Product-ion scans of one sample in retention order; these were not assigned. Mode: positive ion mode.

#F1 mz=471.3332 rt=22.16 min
137.131 (100)
203.178 (56)
231.174 (38)
147.117 (29)
81.068 (27)
165.127 (23)
85.064 (23)
229.190 (22)
227.183 (21)
435.330 (20)

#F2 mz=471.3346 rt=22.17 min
137.132 (100)
203.178 (65)
229.195 (36)
231.174 (30)
147.115 (23)
227.176 (22)
165.127 (21)
81.070 (21)
353.243 (21)
85.067 (20)

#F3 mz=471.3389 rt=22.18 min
137.131 (100)
203.178 (62)
231.173 (28)
229.196 (28)
81.070 (27)
85.066 (27)
435.328 (25)
165.124 (24)
353.246 (24)
147.119 (23)

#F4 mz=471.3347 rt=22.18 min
137.132 (100)
203.177 (54)
165.126 (35)
147.114 (33)
229.195 (32)
435.323 (30)
353.242 (30)
81.067 (28)
85.063 (28)
95.085 (25)

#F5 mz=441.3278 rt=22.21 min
137.133 (100)
81.069 (54)
85.063 (39)
285.182 (33)
339.266 (32)
165.127 (32)
259.205 (30)
219.135 (28)
267.178 (25)
187.111 (22)

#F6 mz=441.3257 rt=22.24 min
137.132 (100)
81.069 (77)
85.064 (57)
259.203 (55)
285.184 (52)
267.174 (47)
219.135 (41)
339.264 (39)
95.085 (39)
165.124 (26)

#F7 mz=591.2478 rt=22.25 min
333.242 (100)
338.272 (87)
95.102 (80)

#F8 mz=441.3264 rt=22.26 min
137.132 (100)
81.070 (48)
285.186 (36)
165.125 (34)
339.268 (32)
187.109 (30)
259.204 (29)
85.063 (27)
95.084 (24)
267.177 (19)

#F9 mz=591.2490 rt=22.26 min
591.257 (100)
313.258 (8)
531.302 (8)
559.242 (6)
531.258 (6)
183.131 (6)
439.336 (6)

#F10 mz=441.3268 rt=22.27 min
137.131 (100)
85.063 (45)
81.070 (42)
285.182 (37)
339.266 (37)
259.204 (35)
267.172 (32)
95.085 (31)
219.138 (27)
187.110 (24)

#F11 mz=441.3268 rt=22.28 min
137.132 (100)
81.069 (45)
285.184 (37)
259.201 (32)
85.065 (30)
339.263 (24)
95.086 (24)
187.108 (24)
267.171 (20)
219.137 (20)

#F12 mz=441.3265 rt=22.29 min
137.130 (100)
85.064 (36)
285.182 (35)
339.266 (27)
81.070 (26)
219.136 (23)
267.174 (23)
95.086 (20)
259.202 (17)
187.111 (17)

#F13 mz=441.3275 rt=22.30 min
137.133 (100)
81.069 (54)
259.204 (48)
285.180 (43)
95.086 (40)
339.271 (39)
219.135 (36)
267.173 (33)
85.063 (31)
165.128 (30)

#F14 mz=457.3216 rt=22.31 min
355.263 (100)
231.175 (86)
137.132 (83)
301.177 (73)
275.198 (58)
235.131 (33)
356.260 (30)
189.164 (29)
165.125 (28)
81.069 (25)

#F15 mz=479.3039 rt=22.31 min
275.122 (100)
479.311 (27)
277.141 (25)
276.127 (14)
463.320 (8)
277.193 (6)
464.305 (5)

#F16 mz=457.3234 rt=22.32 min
355.264 (100)
231.173 (69)
301.178 (58)
137.133 (47)
275.198 (45)
165.129 (38)
356.263 (29)
189.159 (26)
81.070 (19)
235.130 (17)

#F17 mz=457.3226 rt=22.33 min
355.260 (100)
231.172 (68)
301.178 (54)
137.131 (52)
165.127 (39)
356.261 (35)
275.198 (33)
235.132 (27)
147.116 (24)
189.164 (21)

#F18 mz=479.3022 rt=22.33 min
275.123 (100)
276.126 (19)
277.138 (12)
276.170 (7)
165.140 (5)
463.304 (5)

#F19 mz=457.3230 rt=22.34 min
355.261 (100)
231.173 (63)
137.133 (59)
301.181 (42)
356.265 (28)
165.126 (26)
275.201 (26)
81.069 (24)
283.169 (22)
189.164 (20)

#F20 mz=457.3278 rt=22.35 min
355.262 (100)
231.174 (72)
137.132 (51)
301.176 (50)
165.126 (32)
235.131 (29)
275.197 (28)
189.163 (22)
81.069 (21)
356.264 (19)

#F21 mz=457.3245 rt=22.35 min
355.260 (100)
231.172 (93)
137.132 (80)
301.179 (67)
165.124 (56)
275.201 (47)
235.131 (41)
356.263 (21)
302.182 (20)
189.162 (18)

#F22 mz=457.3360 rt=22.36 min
355.259 (100)
231.173 (80)
301.175 (59)
275.202 (43)
165.129 (41)
137.135 (36)
356.268 (25)
235.136 (24)
81.070 (23)
232.174 (19)

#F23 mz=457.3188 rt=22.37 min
355.258 (100)
137.132 (51)
231.174 (46)
301.176 (45)
275.200 (37)
165.128 (34)
356.264 (25)
189.162 (23)
235.134 (22)
81.069 (19)

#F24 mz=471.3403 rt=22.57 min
137.133 (100)
203.180 (52)
147.117 (42)
229.190 (33)
85.064 (33)
95.085 (30)
435.329 (29)
204.180 (26)
165.127 (26)
297.188 (26)

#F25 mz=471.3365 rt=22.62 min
137.133 (100)
203.179 (81)
435.326 (48)
81.067 (34)
229.191 (33)
147.116 (31)
165.125 (30)
189.166 (28)
138.138 (27)
436.325 (23)

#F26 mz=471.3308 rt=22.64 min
137.131 (100)
435.325 (70)
203.178 (56)
165.127 (49)
85.063 (45)
81.069 (39)
147.117 (39)
229.190 (36)
95.085 (32)
227.177 (28)

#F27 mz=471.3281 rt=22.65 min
137.132 (100)
203.180 (68)
435.324 (48)
147.114 (43)
229.194 (38)
227.178 (30)
85.064 (28)
95.086 (21)
165.128 (20)
81.069 (19)

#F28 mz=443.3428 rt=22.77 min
137.132 (100)
81.069 (40)
147.115 (30)
221.154 (24)
187.146 (23)
138.133 (21)
109.100 (21)
85.064 (20)
95.086 (18)
165.127 (18)

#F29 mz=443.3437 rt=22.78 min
137.130 (100)
95.086 (26)
81.070 (23)
221.153 (21)
85.065 (21)
165.124 (18)
147.114 (17)
187.146 (15)
205.153 (15)
203.141 (14)

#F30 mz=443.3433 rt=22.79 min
137.132 (100)
221.153 (23)
85.063 (20)
81.070 (19)
165.127 (16)
95.084 (16)
147.116 (16)
109.100 (13)
107.084 (13)
205.158 (12)

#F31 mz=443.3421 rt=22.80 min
137.132 (100)
221.151 (36)
81.070 (28)
165.129 (24)
147.115 (24)
187.146 (23)
95.084 (20)
135.116 (16)
161.132 (16)
107.084 (15)

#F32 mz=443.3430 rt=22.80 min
137.132 (100)
187.145 (28)
147.117 (27)
95.085 (25)
81.071 (23)
221.150 (19)
121.102 (18)
165.125 (15)
109.100 (15)
175.148 (14)

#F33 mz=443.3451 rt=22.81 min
137.132 (100)
81.068 (26)
221.155 (24)
95.086 (20)
107.085 (18)
165.127 (16)
147.120 (15)
85.066 (14)
119.083 (11)
109.101 (10)

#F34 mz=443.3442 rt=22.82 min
137.132 (100)
95.084 (36)
221.151 (34)
147.114 (33)
85.065 (26)
81.069 (26)
109.099 (20)
165.123 (17)
161.132 (16)
138.134 (15)

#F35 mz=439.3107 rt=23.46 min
301.176 (100)
165.126 (53)
235.133 (44)
283.165 (24)
302.189 (20)
189.162 (17)
137.129 (15)
217.121 (14)
193.085 (13)
147.115 (11)

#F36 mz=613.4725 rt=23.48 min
613.475 (100)
335.251 (22)
595.415 (15)
337.270 (13)
261.218 (10)
95.083 (9)
255.243 (9)
333.236 (8)
517.584 (7)
343.321 (7)

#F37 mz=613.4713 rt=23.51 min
613.470 (100)
595.459 (13)
261.217 (12)
333.241 (12)
95.081 (11)
335.257 (11)
259.199 (8)
337.278 (8)
133.087 (7)
503.454 (7)

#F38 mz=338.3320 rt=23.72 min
83.086 (100)
97.100 (90)
69.069 (78)
95.085 (64)
114.092 (56)
109.101 (51)
111.116 (50)
97.063 (47)
81.069 (40)
71.086 (38)

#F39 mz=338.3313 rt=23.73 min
83.084 (100)
97.101 (73)
95.084 (70)
69.069 (64)
100.074 (54)
109.101 (52)
97.064 (42)
71.084 (41)
135.117 (40)
114.090 (40)

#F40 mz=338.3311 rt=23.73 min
83.085 (100)
97.101 (73)
69.069 (61)
114.090 (45)
135.115 (44)
95.087 (41)
85.100 (36)
111.116 (35)
109.102 (34)
125.094 (34)

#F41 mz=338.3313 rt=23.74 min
83.085 (100)
97.100 (86)
69.069 (65)
95.085 (53)
114.092 (44)
71.085 (41)
100.075 (40)
135.117 (38)
85.100 (36)
81.069 (34)

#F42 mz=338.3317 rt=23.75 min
83.084 (100)
97.101 (86)
69.069 (69)
71.084 (47)
95.085 (46)
81.069 (45)
111.115 (39)
114.091 (38)
100.075 (38)
135.116 (34)

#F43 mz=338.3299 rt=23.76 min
69.068 (100)
97.101 (100)
83.084 (91)
95.084 (78)
114.090 (59)
71.084 (57)
81.070 (54)
111.115 (51)
100.074 (50)
121.101 (47)

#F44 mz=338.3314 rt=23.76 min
69.069 (100)
83.085 (93)
97.102 (80)
121.101 (44)
95.086 (42)
71.085 (41)
100.074 (39)
114.091 (39)
109.100 (37)
111.115 (35)

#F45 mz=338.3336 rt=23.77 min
83.084 (100)
69.068 (76)
97.100 (67)
121.099 (43)
95.087 (40)
71.086 (40)
100.075 (37)
135.115 (36)
81.070 (35)
114.089 (31)

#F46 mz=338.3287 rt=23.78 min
83.084 (100)
97.101 (70)
69.070 (63)
95.084 (51)
100.074 (42)
85.101 (40)
71.086 (39)
114.089 (38)
111.117 (36)
121.100 (35)

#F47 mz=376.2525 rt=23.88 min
376.254 (100)
302.183 (16)
293.218 (13)
209.126 (11)
210.115 (5)
358.288 (5)
292.200 (5)
208.136 (5)

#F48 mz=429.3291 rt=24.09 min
231.172 (100)
232.175 (22)
147.080 (15)
137.137 (11)
183.140 (6)
206.223 (5)
165.138 (5)

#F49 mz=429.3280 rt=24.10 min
231.174 (100)
232.177 (20)
147.082 (12)
137.131 (11)
183.133 (11)
165.126 (10)
184.157 (4)
229.153 (4)
119.082 (4)
203.174 (4)

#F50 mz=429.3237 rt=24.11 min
231.172 (100)
137.130 (14)
232.176 (14)
147.081 (13)
165.125 (6)
81.070 (4)
233.185 (3)
166.127 (3)
148.085 (3)
183.140 (3)

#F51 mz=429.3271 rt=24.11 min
231.173 (100)
232.175 (23)
147.080 (13)
165.126 (10)
137.132 (10)
107.047 (5)
121.102 (3)
148.079 (3)
95.083 (3)
229.144 (3)

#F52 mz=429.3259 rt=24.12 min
231.173 (100)
232.175 (23)
147.080 (15)
137.131 (14)
95.082 (5)
107.049 (5)
165.126 (5)
121.102 (3)
143.080 (3)
183.133 (3)

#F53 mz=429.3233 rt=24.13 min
231.173 (100)
232.180 (13)
147.082 (10)
137.135 (9)
107.049 (7)
81.068 (4)
73.033 (4)
95.084 (4)
85.064 (4)
175.152 (4)

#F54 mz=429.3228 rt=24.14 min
231.172 (100)
147.079 (17)
232.184 (11)
165.130 (6)
137.135 (4)
203.179 (4)
183.126 (4)
147.115 (4)
229.154 (4)
81.072 (3)

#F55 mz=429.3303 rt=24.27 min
231.174 (100)
232.177 (19)
147.079 (11)
137.128 (10)
165.130 (8)
203.180 (6)
189.165 (5)
317.872 (5)
145.092 (5)
105.084 (5)

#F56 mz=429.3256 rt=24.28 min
231.175 (100)
232.179 (19)
147.075 (16)
137.130 (12)
189.154 (9)
165.131 (7)
161.139 (7)
183.134 (6)
203.177 (5)

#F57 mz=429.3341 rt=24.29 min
231.172 (100)
232.178 (15)
147.081 (11)
95.087 (7)
137.130 (6)
107.044 (4)
148.076 (4)
233.188 (4)
107.094 (4)
81.066 (3)

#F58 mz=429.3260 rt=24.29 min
231.171 (100)
232.178 (16)
147.082 (13)
137.133 (11)
165.129 (4)
225.131 (3)
183.135 (3)
95.088 (3)
69.072 (3)
270.176 (3)

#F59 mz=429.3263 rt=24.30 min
231.173 (100)
232.177 (20)
147.079 (15)
137.134 (9)
165.128 (4)
81.070 (4)
189.159 (4)
133.096 (4)
147.116 (3)
183.141 (3)

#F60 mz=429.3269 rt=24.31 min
231.174 (100)
232.177 (19)
137.133 (16)
147.079 (15)
81.070 (7)
165.126 (5)
183.142 (4)
107.047 (4)
233.179 (3)
148.081 (3)

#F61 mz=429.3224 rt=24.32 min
231.174 (100)
232.177 (19)
147.082 (12)
137.135 (10)
165.129 (9)
147.116 (5)
95.084 (4)
81.068 (4)
183.134 (4)
203.175 (3)

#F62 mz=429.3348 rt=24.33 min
231.171 (100)
232.175 (28)
147.078 (15)
155.101 (6)
233.185 (6)
203.180 (5)
137.132 (5)
363.428 (4)
411.351 (4)
107.083 (4)

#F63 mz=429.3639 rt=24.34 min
231.173 (100)
232.177 (17)
429.370 (14)
147.080 (13)
137.132 (7)
85.073 (5)
109.100 (5)
165.126 (4)
411.356 (4)
71.049 (4)

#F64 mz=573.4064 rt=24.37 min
347.255 (100)
348.255 (33)
137.130 (11)
375.248 (7)
133.110 (5)

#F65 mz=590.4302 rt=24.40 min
347.256 (100)
348.259 (27)
373.278 (10)
573.505 (5)

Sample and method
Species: Calamphoreus inflatus
Instrument: micrOTOF-Q II
Sample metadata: material: leaf extract; phylogenetic clade: h; setting: eremean
Project: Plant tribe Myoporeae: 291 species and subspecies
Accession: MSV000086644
